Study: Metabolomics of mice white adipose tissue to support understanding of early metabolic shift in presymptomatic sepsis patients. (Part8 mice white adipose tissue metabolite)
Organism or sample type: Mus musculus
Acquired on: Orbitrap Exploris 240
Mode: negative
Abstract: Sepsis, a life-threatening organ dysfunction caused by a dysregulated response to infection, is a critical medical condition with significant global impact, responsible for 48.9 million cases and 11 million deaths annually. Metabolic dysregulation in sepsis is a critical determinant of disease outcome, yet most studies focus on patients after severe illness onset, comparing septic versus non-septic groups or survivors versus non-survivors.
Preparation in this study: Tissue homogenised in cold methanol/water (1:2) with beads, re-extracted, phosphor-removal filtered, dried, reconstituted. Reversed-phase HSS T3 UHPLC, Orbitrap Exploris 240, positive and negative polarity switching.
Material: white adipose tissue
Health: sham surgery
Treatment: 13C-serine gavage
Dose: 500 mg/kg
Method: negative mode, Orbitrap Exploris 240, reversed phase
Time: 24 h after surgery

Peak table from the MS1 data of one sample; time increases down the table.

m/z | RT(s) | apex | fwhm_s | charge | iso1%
366.149 | 410 | 6.3e4 | 3 | - | -
545.225 | 410 | 6.3e4 | 3 | - | -
271.065 | 410 | 5.7e4 | 3 | - | -
412.050 | 411 | 3.8e5 | 3 | 1 | 25
391.149 | 411 | 3.3e5 | 3 | 1 | 15
499.239 | 411 | 2.7e5 | 3 | 1 | 20
578.357 | 411 | 2.7e5 | 3 | 1 | 30
377.081 | 411 | 2.4e5 | 3 | 1 | 20
663.409 | 411 | 2.3e5 | 2 | 1 | 33
385.246 | 411 | 2.1e5 | 3 | - | -
230.140 | 411 | 2.0e5 | 3 | - | -
562.337 | 411 | 1.9e5 | 3 | - | -
421.223 | 411 | 1.9e5 | 3 | - | -
345.143 | 411 | 1.8e5 | 4 | - | -
654.236 | 411 | 1.6e5 | 3 | - | -
313.132 | 411 | 1.4e5 | 3 | - | -
236.979 | 411 | 1.2e5 | 3 | - | -
247.119 | 411 | 1.1e5 | 3 | - | -
418.084 | 411 | 1.1e5 | 3 | - | -
417.217 | 411 | 1.0e5 | 3 | - | -
413.131 | 411 | 1.0e5 | 3 | - | -
570.327 | 411 | 9.5e4 | 3 | - | -
644.208 | 411 | 9.0e4 | 3 | - | -
367.052 | 411 | 8.8e4 | 9 | - | -
402.020 | 411 | 8.7e4 | 3 | - | -
396.160 | 411 | 8.3e4 | 3 | - | -
845.380 | 411 | 8.3e4 | 3 | - | -
608.367 | 411 | 7.2e4 | 3 | - | -
380.165 | 411 | 7.1e4 | 3 | - | -
364.137 | 411 | 7.0e4 | 3 | - | -
420.083 | 411 | 6.9e4 | 9 | - | -
403.028 | 411 | 6.4e4 | 5 | - | -
684.320 | 411 | 6.1e4 | 3 | - | -
445.068 | 411 | 6.0e4 | 3 | - | -
693.420 | 411 | 6.0e4 | 3 | - | -
440.219 | 412 | 3.5e5 | 3 | 1 | 24
431.251 | 412 | 2.1e5 | 3 | - | -
816.388 | 412 | 1.8e5 | 3 | 2 | 105
618.388 | 412 | 1.7e5 | 3 | 1 | 34
357.948 | 412 | 1.7e5 | 3 | - | -
515.234 | 412 | 1.5e5 | 3 | 1 | 23
414.186 | 412 | 1.3e5 | 3 | - | -
448.241 | 412 | 1.1e5 | 3 | - | -
679.405 | 412 | 1.0e5 | 3 | - | -
437.218 | 412 | 1.0e5 | 3 | - | -
301.914 | 412 | 9.7e4 | 3 | - | -
454.217 | 412 | 9.7e4 | 3 | - | -
498.341 | 412 | 8.9e4 | 4 | - | -
464.230 | 412 | 7.6e4 | 3 | - | -
491.248 | 412 | 6.0e4 | 3 | - | -
616.309 | 412 | 5.4e4 | 3 | - | -
344.219 | 412 | 2.5e5 | 3 | - | -
311.943 | 412 | 1.7e5 | 3 | - | -
329.953 | 412 | 1.2e5 | 3 | - | -
542.245 | 412 | 1.1e5 | 3 | - | -
533.273 | 412 | 1.1e5 | 3 | - | -
463.257 | 412 | 8.5e4 | 3 | - | -
347.919 | 412 | 8.3e4 | 3 | - | -
328.995 | 412 | 7.9e4 | 3 | - | -
394.198 | 412 | 7.8e4 | 4 | - | -
532.282 | 412 | 6.6e4 | 3 | - | -
347.135 | 412 | 6.3e4 | 3 | - | -
384.170 | 412 | 6.0e4 | 5 | - | -
474.258 | 412 | 5.8e4 | 3 | - | -
429.236 | 413 | 1.5e5 | 3 | - | -
563.334 | 413 | 1.5e5 | 3 | - | -
590.352 | 413 | 1.1e5 | 3 | - | -
641.350 | 413 | 1.1e5 | 3 | - | -
573.362 | 413 | 9.9e4 | 3 | - | -
443.251 | 413 | 9.8e4 | 4 | - | -
525.254 | 413 | 7.5e4 | 3 | - | -
179.035 | 413 | 6.9e4 | 3 | - | -
485.223 | 414 | 1.7e5 | 5 | 1 | 25
407.206 | 414 | 9.8e4 | 4 | 1 | 21
521.299 | 414 | 8.8e4 | 3 | - | -
350.151 | 414 | 8.8e4 | 3 | - | -
476.202 | 414 | 8.0e4 | 3 | - | -
403.199 | 414 | 6.7e4 | 3 | - | -
434.226 | 414 | 6.5e4 | 4 | - | -
649.396 | 414 | 6.1e4 | 3 | - | -
401.220 | 414 | 5.9e4 | 3 | - | -
943.986 | 414 | 3.2e5 | 3 | 2 | 99
405.215 | 414 | 2.8e5 | 3 | 1 | 19
243.135 | 414 | 2.2e5 | 3 | - | -
387.168 | 414 | 2.0e5 | 3 | - | -
357.128 | 414 | 1.5e5 | 3 | - | -
444.197 | 414 | 1.3e5 | 3 | - | -
716.399 | 414 | 1.2e5 | 3 | - | -
198.114 | 414 | 1.1e5 | 3 | - | -
426.204 | 414 | 9.2e4 | 3 | - | -
471.207 | 414 | 8.6e4 | 3 | - | -
501.161 | 414 | 7.1e4 | 4 | - | -
417.236 | 414 | 6.0e4 | 3 | - | -
279.112 | 414 | 5.9e4 | 3 | - | -
411.261 | 414 | 5.7e4 | 4 | - | -
401.241 | 415 | 1.5e5 | 7 | - | -
460.174 | 415 | 1.5e5 | 3 | - | -
131.071 | 415 | 1.2e5 | 6 | - | -
428.201 | 415 | 1.2e5 | 5 | - | -
428.252 | 415 | 1.1e5 | 7 | - | -
442.267 | 415 | 8.1e4 | 4 | - | -
382.157 | 415 | 7.7e4 | 3 | - | -
557.295 | 415 | 6.4e4 | 3 | - | -
112.988 | 415 | 6.0e4 | 9 | - | -
301.006 | 415 | 5.5e4 | 6 | - | -
474.189 | 416 | 2.2e5 | 3 | - | -
646.285 | 416 | 1.8e5 | 3 | 1 | 35
456.063 | 416 | 1.7e5 | 3 | - | -
786.435 | 416 | 1.3e5 | 3 | 2 | 126
414.186 | 416 | 1.2e5 | 3 | - | -
396.173 | 416 | 1.0e5 | 4 | - | -
446.034 | 416 | 7.6e4 | 3 | - | -
626.356 | 416 | 6.9e4 | 7 | - | -
816.966 | 416 | 5.8e4 | 3 | 2 | 90
129.936 | 416 | 3.4e5 | 17 | - | -
547.239 | 416 | 2.4e5 | 3 | 1 | 28
358.198 | 416 | 2.1e5 | 4 | - | -
529.250 | 416 | 1.7e5 | 3 | - | -
469.223 | 416 | 1.6e5 | 3 | - | -
415.257 | 416 | 1.3e5 | 3 | - | -
479.251 | 416 | 1.2e5 | 3 | - | -
496.242 | 416 | 1.2e5 | 3 | - | -
462.186 | 416 | 1.1e5 | 3 | - | -
249.023 | 416 | 1.0e5 | 3 | - | -
451.234 | 416 | 9.6e4 | 4 | - | -
430.160 | 416 | 8.9e4 | 3 | - | -
461.089 | 416 | 8.8e4 | 3 | - | -
253.919 | 416 | 7.2e4 | 49 | - | -
514.268 | 416 | 6.5e4 | 3 | - | -
457.236 | 416 | 6.4e4 | 8 | - | -
478.251 | 416 | 6.1e4 | 5 | - | -
433.246 | 417 | 3.2e5 | 3 | 1 | 23
406.235 | 417 | 2.0e5 | 3 | 1 | 26
274.166 | 417 | 1.7e5 | 3 | - | -
558.218 | 417 | 1.1e5 | 3 | - | -
518.299 | 417 | 1.1e5 | 3 | - | -
903.466 | 417 | 8.2e4 | 3 | 2 | 91
507.221 | 417 | 6.4e4 | 3 | - | -
465.182 | 418 | 2.7e5 | 3 | 1 | 22
384.175 | 418 | 1.4e5 | 3 | - | -
202.108 | 418 | 1.4e5 | 3 | - | -
789.430 | 418 | 1.0e5 | 3 | - | -
333.178 | 418 | 9.8e4 | 3 | - | -
406.199 | 418 | 8.5e4 | 5 | - | -
306.159 | 418 | 7.3e4 | 3 | - | -
270.182 | 418 | 7.2e4 | 3 | - | -
393.190 | 418 | 6.3e4 | 5 | - | -
164.035 | 418 | 6.1e4 | 3 | - | -
225.161 | 418 | 5.4e4 | 3 | - | -
378.203 | 418 | 2.7e5 | 3 | 1 | 22
372.214 | 418 | 2.7e5 | 4 | 1 | 17
362.209 | 418 | 2.7e5 | 3 | - | -
527.271 | 418 | 1.8e5 | 4 | 1 | 28
389.162 | 418 | 1.7e5 | 3 | 1 | 32
795.437 | 418 | 1.6e5 | 3 | 1 | 48
763.397 | 418 | 1.6e5 | 3 | 2 | 75
449.255 | 418 | 1.1e5 | 4 | 1 | 20
433.192 | 418 | 9.3e4 | 3 | - | -
893.396 | 418 | 9.2e4 | 3 | - | -
701.367 | 418 | 9.1e4 | 3 | - | -
533.273 | 418 | 7.8e4 | 3 | - | -
476.273 | 418 | 7.7e4 | 4 | - | -
820.432 | 418 | 6.2e4 | 3 | 2 | 99
492.196 | 418 | 6.0e4 | 3 | - | -
699.300 | 418 | 5.5e4 | 3 | - | -
497.335 | 418 | 5.3e4 | 3 | - | -
344.219 | 419 | 3.4e5 | 3 | 1 | 17
513.305 | 419 | 3.1e5 | 3 | - | -
364.188 | 419 | 2.3e5 | 3 | - | -
391.199 | 419 | 2.1e5 | 3 | - | -
413.277 | 419 | 1.8e5 | 5 | 1 | 22
712.332 | 419 | 1.8e5 | 3 | 1 | 32
459.283 | 419 | 1.6e5 | 3 | - | -
549.218 | 419 | 1.0e5 | 3 | - | -
471.204 | 419 | 9.6e4 | 4 | - | -
526.325 | 419 | 6.3e4 | 3 | 1 | 48
498.221 | 419 | 5.8e4 | 3 | - | -
702.384 | 419 | 5.8e4 | 2 | - | -
456.233 | 420 | 3.0e5 | 5 | - | -
435.225 | 420 | 2.6e5 | 3 | 1 | 25
280.952 | 420 | 1.1e5 | 2 | - | -
405.235 | 420 | 1.0e5 | 4 | - | -
236.093 | 420 | 9.5e4 | 3 | - | -
441.272 | 420 | 7.8e4 | 3 | - | -
703.380 | 420 | 7.1e4 | 3 | - | -
588.344 | 420 | 5.8e4 | 3 | - | -
934.028 | 420 | 5.1e4 | 3 | 2 | 101
597.326 | 420 | 2.4e5 | 3 | - | -
397.246 | 420 | 2.3e5 | 3 | 1 | 18
127.076 | 420 | 2.1e5 | 3 | - | -
378.217 | 420 | 1.7e5 | 3 | 1 | 15
172.098 | 420 | 1.5e5 | 3 | - | -
394.181 | 420 | 1.5e5 | 3 | 1 | 29
676.317 | 420 | 1.4e5 | 3 | 1 | 30
318.192 | 420 | 1.3e5 | 3 | - | -
520.278 | 420 | 1.0e5 | 3 | - | -
405.214 | 420 | 9.7e4 | 3 | - | -
103.040 | 420 | 9.5e4 | 3 | - | -
403.201 | 420 | 9.4e4 | 3 | - | -
196.025 | 420 | 7.4e4 | 3 | - | -
805.423 | 420 | 7.3e4 | 3 | - | -
556.256 | 420 | 6.4e4 | 3 | - | -
476.252 | 420 | 5.6e4 | 3 | - | -
350.151 | 421 | 3.5e5 | 3 | - | -
500.310 | 421 | 2.0e5 | 3 | - | -
612.268 | 421 | 1.6e5 | 3 | 1 | 48
429.272 | 421 | 1.3e5 | 3 | - | -
199.043 | 421 | 1.2e5 | 3 | - | -
536.288 | 421 | 1.1e5 | 3 | - | -
624.373 | 421 | 1.1e5 | 3 | - | -
614.302 | 421 | 9.9e4 | 3 | - | -
660.350 | 421 | 9.4e4 | 3 | 1 | 38
530.283 | 421 | 8.6e4 | 3 | - | -
189.077 | 421 | 7.5e4 | 3 | - | -
738.366 | 421 | 6.9e4 | 3 | - | -
590.245 | 421 | 6.6e4 | 3 | - | -
415.237 | 421 | 6.3e4 | 3 | - | -
111.082 | 421 | 6.2e4 | 3 | - | -
711.441 | 421 | 5.5e4 | 3 | - | -
512.229 | 421 | 5.5e4 | 3 | - | -
100.934 | 422 | 3.2e5 | 3 | - | -
244.985 | 422 | 2.6e5 | 4 | - | -
644.345 | 422 | 2.5e5 | 3 | 1 | 33
261.134 | 422 | 1.9e5 | 3 | - | -
180.989 | 422 | 1.2e5 | 4 | - | -
137.024 | 422 | 7.8e4 | 3 | - | -
779.352 | 422 | 7.6e4 | 3 | - | -
783.873 | 422 | 6.3e4 | 4 | 2 | 84
515.234 | 422 | 5.6e4 | 3 | - | -
401.241 | 422 | 5.5e4 | 3 | - | -
528.304 | 422 | 5.2e4 | 4 | - | -
604.311 | 422 | 1.9e5 | 3 | - | -
514.270 | 422 | 1.4e5 | 3 | 1 | 32
470.299 | 422 | 5.5e4 | 6 | - | -
488.205 | 423 | 1.7e5 | 4 | 1 | 24
745.340 | 423 | 1.3e5 | 3 | - | -
667.323 | 423 | 1.3e5 | 3 | - | -
631.347 | 423 | 1.0e5 | 3 | - | -
387.941 | 423 | 9.3e4 | 3 | - | -
410.189 | 423 | 8.4e4 | 3 | - | -
694.342 | 423 | 8.3e4 | 3 | - | -
333.156 | 423 | 7.8e4 | 5 | - | -
241.054 | 423 | 6.3e4 | 3 | - | -
412.186 | 423 | 5.8e4 | 3 | - | -
437.207 | 423 | 5.2e4 | 4 | - | -
157.087 | 424 | 1.0e5 | 3 | - | -
201.113 | 424 | 8.3e4 | 3 | - | -
392.183 | 424 | 2.4e5 | 3 | 1 | 13
490.218 | 424 | 2.0e5 | 3 | 1 | 26
463.220 | 424 | 1.7e5 | 3 | 1 | 26
364.188 | 424 | 1.6e5 | 4 | - | -
372.178 | 424 | 1.5e5 | 3 | - | -
499.239 | 424 | 1.4e5 | 3 | - | -
421.223 | 424 | 1.4e5 | 3 | - | -
385.246 | 424 | 1.3e5 | 3 | 1 | 21
431.251 | 424 | 1.3e5 | 3 | - | -
217.108 | 424 | 1.2e5 | 3 | - | -
507.247 | 424 | 8.7e4 | 3 | 1 | 36
412.202 | 424 | 8.6e4 | 3 | - | -
405.214 | 424 | 8.0e4 | 3 | - | -
531.208 | 424 | 8.0e4 | 3 | - | -
182.989 | 424 | 7.8e4 | 9 | - | -
448.242 | 424 | 7.7e4 | 3 | - | -
439.220 | 424 | 7.4e4 | 3 | - | -
497.335 | 424 | 6.6e4 | 2 | - | -
514.325 | 424 | 6.1e4 | 3 | - | -
487.306 | 424 | 6.1e4 | 2 | - | -
480.210 | 424 | 5.1e4 | 3 | - | -
398.172 | 425 | 1.6e5 | 3 | - | -
939.589 | 425 | 8.0e4 | 3 | - | -
285.080 | 425 | 6.6e4 | 3 | - | -
570.327 | 426 | 1.3e5 | 3 | - | -
483.239 | 426 | 1.2e5 | 4 | 1 | 21
415.235 | 426 | 1.1e5 | 3 | - | -
255.088 | 426 | 7.5e4 | 3 | - | -
510.257 | 426 | 7.3e4 | 5 | - | -
175.097 | 426 | 7.1e4 | 3 | - | -
441.309 | 426 | 6.8e4 | 3 | - | -
378.203 | 426 | 1.7e5 | 3 | - | -
493.267 | 426 | 1.4e5 | 4 | 1 | 31
561.255 | 426 | 1.2e5 | 5 | 1 | 35
447.262 | 426 | 1.2e5 | 5 | 1 | 24
230.986 | 426 | 1.1e5 | 3 | - | -
406.199 | 426 | 8.5e4 | 3 | - | -
257.103 | 426 | 5.8e4 | 3 | - | -
502.269 | 426 | 5.2e4 | 3 | - | -
227.093 | 427 | 3.9e5 | 3 | 1 | 11
627.355 | 427 | 1.3e5 | 3 | - | -
578.280 | 427 | 1.3e5 | 3 | - | -
588.308 | 427 | 9.1e4 | 3 | - | -
656.296 | 427 | 7.7e4 | 3 | 1 | 34
664.326 | 428 | 1.5e5 | 3 | 1 | 40
532.314 | 428 | 9.8e4 | 3 | - | -
568.291 | 428 | 9.6e4 | 3 | - | -
646.306 | 428 | 9.2e4 | 3 | - | -
578.320 | 428 | 8.5e4 | 3 | - | -
200.129 | 428 | 6.3e4 | 3 | - | -
547.289 | 428 | 6.2e4 | 3 | - | -
595.310 | 428 | 5.8e4 | 3 | - | -
475.260 | 428 | 2.7e5 | 3 | 1 | 22
303.138 | 428 | 2.2e5 | 3 | - | -
443.288 | 428 | 1.8e5 | 3 | 1 | 21
279.081 | 428 | 1.5e5 | 3 | - | -
546.342 | 428 | 6.4e4 | 3 | - | -
440.219 | 428 | 5.4e4 | 5 | - | -
253.145 | 428 | 5.2e4 | 3 | - | -
243.124 | 429 | 8.2e4 | 5 | - | -
589.256 | 429 | 7.1e4 | 3 | - | -
576.303 | 429 | 6.1e4 | 5 | - | -
498.330 | 430 | 2.8e5 | 3 | 1 | 28
486.207 | 430 | 1.7e5 | 3 | - | -
613.336 | 430 | 6.2e4 | 3 | - | -
470.249 | 430 | 1.5e5 | 5 | - | -
343.140 | 430 | 9.1e4 | 3 | - | -
457.303 | 430 | 7.6e4 | 4 | - | -
626.339 | 430 | 7.2e4 | 3 | - | -
392.232 | 430 | 6.4e4 | 7 | - | -
419.251 | 430 | 6.3e4 | 3 | - | -
558.352 | 430 | 6.3e4 | 3 | - | -
435.209 | 430 | 5.2e4 | 3 | - | -
490.217 | 431 | 2.1e5 | 3 | - | -
412.201 | 431 | 9.9e4 | 3 | - | -
195.103 | 431 | 8.4e4 | 3 | - | -
157.087 | 431 | 8.3e4 | 3 | - | -
151.113 | 431 | 7.9e4 | 3 | - | -
219.066 | 431 | 5.4e4 | 3 | - | -
529.228 | 432 | 6.5e4 | 3 | - | -
426.217 | 432 | 5.9e4 | 3 | - | -
337.123 | 432 | 2.8e5 | 3 | - | -
515.176 | 432 | 2.0e5 | 3 | - | -
504.233 | 432 | 1.7e5 | 3 | 1 | 25
464.179 | 432 | 1.1e5 | 3 | - | -
447.189 | 432 | 9.7e4 | 3 | - | -
410.209 | 432 | 6.0e4 | 4 | - | -
453.236 | 432 | 5.9e4 | 7 | - | -
335.111 | 433 | 3.5e5 | 3 | - | -
173.082 | 433 | 1.6e5 | 3 | - | -
381.116 | 433 | 1.3e5 | 3 | - | -
449.104 | 433 | 1.1e5 | 3 | - | -
401.183 | 433 | 9.9e4 | 3 | - | -
371.087 | 433 | 9.8e4 | 3 | - | -
437.160 | 433 | 8.8e4 | 3 | - | -
429.272 | 434 | 1.5e5 | 3 | - | -
543.265 | 434 | 1.2e5 | 3 | - | -
465.249 | 434 | 7.5e4 | 3 | - | -
386.230 | 434 | 6.5e4 | 3 | - | -
492.268 | 434 | 5.5e4 | 3 | - | -
211.098 | 434 | 3.4e5 | 4 | 1 | 11
183.005 | 434 | 1.5e5 | 3 | - | -
167.108 | 434 | 8.1e4 | 4 | - | -
873.484 | 434 | 7.7e4 | 3 | - | -
475.278 | 434 | 5.2e4 | 3 | - | -
185.082 | 435 | 1.7e5 | 4 | - | -
360.239 | 435 | 1.4e5 | 3 | - | -
121.030 | 435 | 6.0e4 | 5 | - | -
611.414 | 436 | 2.3e5 | 3 | 1 | 33
249.032 | 436 | 1.5e5 | 3 | - | -
243.124 | 436 | 1.1e5 | 5 | - | -
299.935 | 436 | 2.5e5 | 3 | - | -
301.932 | 436 | 9.5e4 | 3 | - | -
899.520 | 436 | 5.9e4 | 2 | - | -
125.097 | 437 | 2.0e5 | 3 | - | -
710.410 | 437 | 1.4e5 | 3 | - | -
209.080 | 437 | 9.7e4 | 3 | - | -
287.022 | 437 | 8.7e4 | 3 | - | -
332.020 | 437 | 8.5e4 | 2 | - | -
429.251 | 437 | 8.5e4 | 3 | - | -
299.096 | 437 | 7.1e4 | 3 | - | -
287.044 | 437 | 6.5e4 | 3 | - | -
339.956 | 438 | 3.5e5 | 3 | 1 | 18
224.027 | 438 | 2.2e5 | 3 | - | -
225.025 | 438 | 1.7e5 | 3 | - | -
242.038 | 438 | 9.3e4 | 3 | - | -
598.307 | 438 | 8.6e4 | 3 | - | -
329.927 | 438 | 8.5e4 | 3 | - | -
530.320 | 438 | 7.7e4 | 3 | - | -
520.292 | 438 | 6.7e4 | 3 | - | -
243.036 | 438 | 5.7e4 | 3 | - | -
510.330 | 438 | 5.6e4 | 3 | - | -
353.014 | 438 | 1.3e5 | 3 | 1 | 21
512.346 | 438 | 1.3e5 | 3 | - | -
102.934 | 438 | 5.2e4 | 10 | - | -
424.224 | 439 | 1.0e5 | 3 | - | -
317.037 | 439 | 6.3e4 | 3 | - | -
348.051 | 440 | 1.2e5 | 3 | - | -
255.070 | 440 | 7.9e4 | 3 | - | -
338.023 | 440 | 6.5e4 | 3 | - | -
271.166 | 440 | 6.4e4 | 3 | - | -
402.261 | 440 | 8.4e4 | 3 | - | -
356.255 | 440 | 5.4e4 | 4 | - | -
145.087 | 441 | 1.0e5 | 3 | - | -
214.145 | 442 | 2.4e5 | 3 | - | -
303.145 | 442 | 7.4e4 | 3 | - | -
301.006 | 442 | 6.8e4 | 5 | - | -
576.305 | 442 | 6.6e4 | 3 | - | -
225.008 | 442 | 1.9e5 | 3 | - | -
253.192 | 443 | 3.7e5 | 3 | - | -
357.196 | 443 | 9.6e4 | 3 | - | -
112.988 | 443 | 5.7e4 | 11 | - | -
457.213 | 443 | 5.6e4 | 3 | - | -
